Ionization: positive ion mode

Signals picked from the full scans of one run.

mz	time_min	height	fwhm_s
159.959	4.85	9.1e0	5
854.128	4.85	5.0e1	4
855.130	4.85	4.7e1	3
763.176	4.85	3.4e1	5
428.061	4.85	2.8e1	3
165.052	4.85	2.3e1	3
177.052	4.86	6.4e1	5
854.111	4.86	4.6e1	5
803.552	4.86	3.0e1	3
429.070	4.86	1.2e1	3
1593.369	4.86	1.0e1	2
795.108	4.87	3.3e1	4
827.669	4.87	1.0e1	3
826.132	4.88	4.1e1	5
1595.311	4.88	3.5e1	3
649.075	4.88	2.9e1	4
211.132	4.88	8.1e0	4
110.017	4.89	1.4e1	9
128.950	4.90	4.6e1	7
414.067	4.90	2.4e1	3
413.560	4.90	1.4e1	5
100.508	4.90	1.1e1	8
509.122	4.90	2.5e1	4
769.166	4.90	1.1e1	3
385.122	4.91	6.8e1	3
657.172	4.91	2.4e1	3
347.070	4.92	6.6e1	4
385.129	4.93	4.0e1	5
578.144	4.93	2.2e1	4
207.062	4.95	4.5e1	4
273.168	4.95	1.6e1	4
157.997	4.96	1.6e1	8
186.953	4.96	4.3e1	3
580.160	4.97	4.0e1	4
567.162	4.97	3.4e1	2
182.186	4.99	4.4e1	4
115.958	4.99	1.6e1	8
156.964	4.99	1.3e1	11
671.180	5.00	5.9e1	4
171.996	5.00	1.0e1	3
594.272	5.01	1.9e1	3
595.160	5.02	5.4e1	10
207.099	5.03	1.6e1	3
189.081	5.03	1.4e1	4
209.147	5.04	1.8e1	2
569.306	5.05	3.0e1	5
331.072	5.05	2.4e1	4
186.954	5.06	4.4e1	9
186.957	5.07	4.2e1	10
655.168	5.07	2.1e1	3
611.188	5.07	3.3e1	4
169.975	5.07	1.8e1	4
115.962	5.08	1.7e1	9
145.924	5.08	1.3e1	4
241.879	5.08	1.2e1	5
159.960	5.11	1.0e1	6
141.958	5.14	3.4e1	5
787.200	5.15	6.0e1	4
114.967	5.15	1.3e1	11
128.950	5.16	5.9e1	12
112.013	5.16	2.2e1	12
596.150	5.16	1.9e1	6
143.958	5.17	1.1e1	10
801.197	5.17	5.7e1	4
157.997	5.18	1.7e1	3
111.980	5.18	1.6e1	6
503.186	5.21	3.1e1	3
112.960	5.22	1.2e1	4
186.958	5.23	4.3e1	5
139.982	5.23	1.1e1	8
112.955	5.23	1.3e1	5
158.009	5.23	1.2e1	3
743.226	5.23	1.1e1	7
357.135	5.23	1.1e1	3
509.130	5.23	1.1e1	3
105.032	5.24	2.3e1	5
861.198	5.26	4.7e1	4
128.951	5.26	4.4e1	5
100.505	5.27	1.3e1	12
169.974	5.28	1.3e1	5
111.983	5.28	1.6e1	3
1532.262	5.29	2.3e1	4
1040.171	5.30	4.4e1	4
830.166	5.30	3.2e1	7
520.221	5.30	1.0e1	3
493.925	5.31	2.5e1	3
771.216	5.31	2.3e1	4
1009.185	5.32	3.9e1	4
610.043	5.32	1.3e1	3
117.931	5.32	1.1e1	3
829.170	5.33	6.2e1	6
428.031	5.33	1.0e1	4
508.099	5.34	2.6e1	3
845.192	5.34	4.8e1	4
845.206	5.35	6.1e1	3
145.928	5.36	1.7e1	3
520.223	5.40	2.4e1	8
111.979	5.42	2.0e1	6
171.992	5.42	1.1e1	3
128.949	5.43	6.5e1	35
